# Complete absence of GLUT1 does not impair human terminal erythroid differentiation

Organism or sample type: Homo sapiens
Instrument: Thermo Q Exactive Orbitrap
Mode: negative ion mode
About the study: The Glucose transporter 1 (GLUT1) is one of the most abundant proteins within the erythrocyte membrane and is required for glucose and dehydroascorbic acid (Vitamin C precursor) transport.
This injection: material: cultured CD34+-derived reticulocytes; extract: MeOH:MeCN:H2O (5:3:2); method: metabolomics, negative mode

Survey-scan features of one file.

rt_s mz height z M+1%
35 505.988 1.4e6 1 12
35 129.018 8.5e5 1 7
35 184.985 7.2e5 1 3
35 606.074 5.1e5 1 21
35 115.002 3.3e5 - -
35 85.028 2.4e5 1 5
35 393.108 1.8e5 1 21
35 349.055 1.5e5 - -
35 303.094 7.9e4 - -
35 133.013 1.8e6 1 6
35 259.022 1.6e6 1 7
35 147.029 1.6e6 1 6
35 87.007 3.8e5 - -
35 197.807 2.5e5 - -
35 164.835 2.2e5 - -
35 117.018 2.0e5 - -
35 356.999 1.9e5 1 7
35 174.040 7.8e4 - -
35 191.019 2.2e7 1 6
35 194.945 2.8e6 - -
35 176.935 2.8e6 - -
35 111.007 2.4e6 1 7
35 426.022 6.4e5 1 11
35 251.070 6.0e5 1 9
35 173.008 5.7e5 - -
35 314.905 2.2e5 - -
35 300.049 2.1e5 - -
35 229.011 1.9e5 - -
35 195.810 1.8e5 - -
35 241.011 1.8e5 - -
35 289.033 1.7e5 1 12
35 523.076 1.1e5 1 23
35 333.059 1.0e5 - -
35 244.022 7.8e4 - -
35 319.043 7.3e4 - -
36 146.044 4.5e6 1 6
36 132.945 3.2e6 - -
36 132.029 2.6e6 1 5
36 171.005 1.9e6 1 2
36 261.028 1.2e6 1 7
36 160.841 8.4e5 1 2
36 161.044 4.8e5 1 6
36 195.050 4.4e5 - -
36 216.928 3.9e5 - -
36 158.924 2.5e5 - -
36 165.039 1.9e5 - -
36 245.043 1.7e5 - -
36 168.990 1.5e5 - -
36 174.946 1.4e5 - -
36 196.894 1.3e5 - -
36 158.045 1.2e5 - -
36 199.804 1.1e5 - -
36 188.865 1.1e5 - -
36 198.917 1.0e5 - -
36 195.975 9.8e4 - -
36 189.051 9.3e4 - -
36 185.011 9.1e4 - -
36 267.072 7.6e4 - -
36 193.978 7.4e4 - -
36 168.042 7.3e4 - -
36 153.867 6.9e4 - -
36 96.968 3.2e7 1 0
36 78.957 6.7e6 - -
36 179.055 4.8e6 1 6
36 290.088 1.4e6 1 10
36 134.942 1.2e6 - -
36 135.028 6.0e5 - -
36 149.044 5.7e5 - -
36 164.838 5.3e5 - -
36 162.040 4.2e5 1 5
36 102.054 2.6e5 - -
36 326.065 2.3e5 - -
36 308.098 2.1e5 - -
36 166.834 1.9e5 - -
36 105.018 1.8e5 - -
36 140.974 1.1e5 - -
36 176.055 1.1e5 - -
36 70.944 1.0e5 - -
36 304.061 9.9e4 - -
36 92.926 2.6e7 - -
36 94.923 1.8e7 - -
36 268.801 3.4e6 - -
36 270.798 2.2e6 - -
36 152.882 2.2e6 - -
36 150.885 2.2e6 - -
36 266.804 2.1e6 - -
36 154.927 1.9e6 - -
36 128.034 1.4e6 1 6
36 210.841 1.3e6 - -
36 208.844 1.1e6 - -
36 134.893 8.9e5 - -
36 212.886 7.4e5 - -
36 154.879 7.0e5 - -
36 131.045 6.5e5 - -
36 156.924 6.5e5 - -
36 253.086 5.7e5 1 11
36 104.034 5.2e5 - -
36 136.890 2.7e5 - -
36 136.916 2.6e5 - -
36 130.888 2.4e5 - -
36 168.856 2.3e5 - -
36 234.868 2.2e5 - -
36 166.859 2.1e5 - -
36 204.004 2.0e5 - -
36 128.891 2.0e5 - -
36 347.040 1.4e5 - -
36 200.055 1.4e5 - -
36 232.082 1.3e5 - -
36 236.865 1.2e5 - -
36 113.034 9.8e4 - -
36 189.988 8.2e4 - -
36 114.018 7.8e4 - -
36 424.139 7.3e4 - -
37 306.076 6.7e6 1 11
37 89.023 3.2e6 1 3
37 145.060 3.0e6 1 6
37 284.775 1.5e6 - -
37 108.900 1.5e6 - -
37 286.772 1.1e6 - -
37 110.897 9.3e5 - -
37 282.778 8.9e5 - -
37 212.839 6.2e5 - -
37 300.749 4.2e5 - -
37 226.816 4.1e5 - -
37 224.819 3.4e5 - -
37 386.017 2.6e5 - -
37 119.945 2.1e5 - -
37 287.052 1.6e5 - -
37 112.894 1.4e5 - -
37 272.089 1.2e5 - -
37 468.129 9.5e4 - -
37 215.032 3.3e6 1 7
37 102.955 2.4e6 - -
37 116.971 1.8e6 - -
37 328.058 9.5e5 1 11
37 104.952 7.9e5 - -
37 203.020 6.8e5 - -
37 322.069 5.9e5 - -
37 74.023 4.8e5 - -
37 127.050 4.7e5 - -
37 353.009 4.4e5 - -
37 116.927 3.9e5 - -
37 146.982 3.8e5 - -
37 377.085 3.4e5 1 16
37 355.005 3.0e5 - -
37 412.964 2.8e5 - -
37 368.982 2.7e5 - -
37 410.967 2.4e5 - -
37 220.870 2.3e5 - -
37 428.938 2.3e5 - -
37 426.941 2.2e5 - -
37 160.914 2.1e5 - -
37 205.017 2.1e5 - -
37 218.873 2.1e5 - -
37 344.032 2.0e5 - -
37 275.054 1.9e5 - -
37 148.979 1.7e5 - -
37 486.897 1.6e5 - -
37 228.902 1.6e5 - -
37 242.918 1.4e5 - -
37 401.991 1.4e5 - -
37 164.956 1.3e5 - -
37 162.911 1.3e5 - -
37 161.993 1.3e5 - -
37 244.915 1.2e5 - -
37 174.930 1.2e5 - -
37 288.858 1.1e5 - -
37 133.979 1.1e5 - -
37 230.899 1.0e5 - -
37 488.894 9.9e4 - -
37 430.935 9.4e4 - -
37 189.004 9.3e4 - -
37 256.934 8.9e4 - -
37 277.051 8.2e4 - -
37 302.835 7.4e4 - -
37 444.912 6.9e4 - -
37 295.050 8.4e6 1 8
37 311.024 1.7e6 - -
37 88.039 9.2e5 - -
37 79.956 9.0e5 - -
37 313.021 6.5e5 1 9
37 118.968 6.0e5 - -
37 156.027 5.4e5 - -
37 349.105 5.3e5 - -
37 71.012 4.1e5 - -
37 118.049 3.3e5 - -
37 363.037 3.2e5 1 10
37 157.011 3.2e5 - -
37 217.048 2.8e5 - -
37 145.998 2.4e5 - -
37 370.980 1.8e5 - -
37 142.011 1.8e5 - -
37 269.088 1.8e5 - -
37 186.037 1.8e5 - -
37 417.154 1.7e5 - -
37 176.008 1.5e5 - -
37 184.959 1.5e5 - -
37 378.131 1.4e5 - -
37 405.142 1.4e5 - -
37 197.060 1.4e5 - -
37 171.026 1.4e5 - -
37 198.974 1.3e5 - -
37 118.929 1.3e5 - -
37 420.996 1.3e5 - -
37 436.970 1.2e5 - -
37 299.043 1.1e5 - -
37 629.062 9.5e4 - -
37 357.050 9.1e4 - -
37 422.993 8.7e4 - -
37 131.033 8.6e4 - -
37 438.967 8.4e4 - -
37 613.089 7.6e4 - -
37 348.966 7.4e4 - -
38 237.091 6.5e7 1 9
38 305.079 7.3e6 1 6
38 319.094 3.3e6 1 11
38 497.172 1.8e6 1 17
38 181.071 1.6e6 - -
38 513.145 5.0e5 1 20
38 238.089 4.3e5 - -
38 348.121 4.2e5 - -
38 373.066 3.6e5 1 13
38 213.048 2.9e5 - -
38 113.023 2.9e5 - -
38 119.033 2.8e5 - -
38 101.023 2.5e5 - -
38 401.097 2.4e5 1 13
38 334.105 2.3e5 - -
38 225.061 2.2e5 - -
38 475.190 2.0e5 - -
38 555.130 2.0e5 - -
38 170.042 1.9e5 - -
38 377.053 1.6e5 - -
38 143.034 1.5e5 - -
38 346.056 1.4e5 - -
38 571.105 1.3e5 - -
38 431.025 1.3e5 - -
38 227.064 1.2e5 - -
38 379.011 1.2e5 - -
38 239.077 1.1e5 - -
38 565.159 1.1e5 1 50
38 461.014 1.0e5 - -
38 129.091 9.2e4 - -
38 445.040 8.8e4 - -
38 483.100 7.6e4 - -
38 141.015 3.3e6 1 4
38 321.052 1.2e6 1 9
38 335.068 5.5e5 1 14
38 74.023 3.9e5 - -
38 387.082 3.7e5 1 11
38 156.990 3.2e5 - -
38 223.019 2.2e5 - -
38 455.069 1.5e5 - -
38 389.040 1.3e5 - -
38 364.117 1.2e5 - -
38 540.053 1.2e5 1 27
38 469.084 1.2e5 - -
38 662.101 1.1e5 - -
38 471.043 1.1e5 - -
38 83.023 1.1e5 - -
38 128.003 1.1e5 - -
38 403.055 9.9e4 - -
38 485.059 9.9e4 - -
38 457.027 9.0e4 - -
38 189.087 8.5e4 - -
38 417.071 8.2e4 - -
38 130.061 7.7e4 - -
38 259.073 7.4e4 - -
38 154.061 2.9e5 1 13
38 114.054 1.5e5 - -
38 256.059 1.4e5 - -
39 220.082 8.4e4 - -
39 218.103 1.7e5 - -
39 138.055 1.4e5 - -
39 198.087 1.4e5 - -
39 129.054 8.5e4 - -
39 378.134 8.4e4 - -
39 180.065 7.0e4 - -
40 127.000 3.0e6 - -
40 112.984 2.8e6 1 2
40 142.974 2.1e5 - -
40 194.988 4.1e5 1 5
40 209.004 3.3e5 1 6
40 291.007 2.7e5 - -
40 358.995 1.6e5 - -
40 238.931 1.2e5 - -
40 254.905 7.4e4 - -
41 276.991 3.6e5 1 7
41 292.966 1.5e5 - -
41 373.010 1.1e5 1 10
41 388.984 8.2e4 1 10
42 262.976 4.2e5 - -
42 248.960 3.8e5 1 5
42 330.963 1.8e5 1 7
42 344.979 1.8e5 1 8
42 360.953 1.4e5 1 8
42 306.981 1.1e5 1 8
42 374.969 1.1e5 1 11
42 278.950 1.9e5 - -
42 346.937 1.5e5 1 8
42 316.948 1.3e5 1 7
42 210.962 7.9e4 - -
42 362.911 7.0e4 - -
43 180.972 3.9e5 - -
44 264.934 2.1e5 1 5
44 332.922 1.2e5 1 6
44 196.946 1.1e5 - -
44 280.908 7.1e4 - -
44 348.896 7.0e4 1 6
45 128.958 3.5e5 - -
49 84.989 9.1e4 - -
49 234.923 7.2e4 1 4
58 121.028 1.6e5 1 8
83 137.023 8.2e4 1 7
93 134.893 8.5e4 - -
100 115.919 7.9e4 - -
101 359.125 1.0e5 1 20
101 245.093 8.0e6 1 14
101 203.082 2.9e5 1 11
101 313.080 2.8e5 1 16
101 267.075 1.6e5 - -
101 187.097 1.5e5 1 9
101 345.018 1.4e5 - -
101 329.055 7.3e4 - -
101 526.165 7.2e4 - -
102 134.060 1.0e5 - -
102 178.050 7.4e4 - -
102 343.122 7.3e4 - -
103 353.049 1.6e6 1 21
103 168.988 2.2e5 - -
103 307.112 1.7e5 1 18
103 167.107 1.2e5 - -
103 375.031 1.1e5 - -
103 214.144 9.7e4 - -
103 221.081 4.1e5 1 13
103 171.102 2.5e5 1 9
103 158.977 7.8e4 1 15
103 211.097 7.2e4 - -
103 172.993 7.1e4 1 13
104 115.075 1.5e5 - -
104 245.139 7.5e4 - -
104 313.119 7.8e4 1 20
104 228.160 7.3e4 - -
105 174.955 8.6e4 - -
105 185.117 7.6e4 1 12
105 277.144 2.2e5 1 15
106 327.181 7.7e4 1 21
106 242.176 1.7e5 - -
107 299.044 3.3e5 - -
107 199.133 7.8e4 1 14
107 318.980 7.2e4 - -
108 121.028 6.6e5 1 9
108 112.984 4.7e5 1 3
108 129.091 1.7e5 1 9
108 83.023 1.2e5 1 5
108 102.955 7.1e4 - -
109 239.077 3.5e6 1 4
109 89.023 4.6e5 1 3
109 127.000 1.8e5 1 3
109 157.122 1.7e5 - -
109 307.065 7.2e4 1 11
109 285.083 1.0e6 1 6
109 275.054 2.9e5 1 4
109 240.077 2.5e5 1 19
109 299.099 1.6e5 1 9
109 221.066 1.2e5 1 6
109 197.060 1.2e5 1 16
109 368.976 8.1e4 - -
109 286.083 7.7e4 1 28
109 443.141 7.1e4 1 30
110 242.176 1.0e6 1 14
110 540.330 4.8e5 1 31
110 421.187 1.4e5 - -
110 554.346 8.2e4 1 28
110 237.091 7.7e4 - -
110 165.040 1.5e6 1 4
110 149.008 1.9e5 - -
110 211.046 1.7e5 - -
110 166.039 1.6e5 - -
110 225.061 8.9e4 - -
111 223.028 8.3e5 1 3
111 144.044 5.2e5 1 9
111 241.038 2.3e5 - -
111 224.027 1.2e5 1 6
112 136.039 7.2e4 - -
113 265.148 1.7e6 1 13
113 297.153 1.0e6 1 18
113 231.175 2.3e5 1 17
113 339.181 1.8e5 1 20
113 138.018 1.2e5 1 8
113 249.149 1.0e5 - -
113 237.098 7.3e4 - -
113 221.118 1.4e6 1 14
113 289.106 1.1e5 - -
113 291.160 9.2e4 - -
114 311.168 2.8e6 1 18
114 379.156 1.1e5 - -
114 177.091 7.0e4 - -
114 279.163 7.0e4 - -
115 162.055 1.4e5 - -
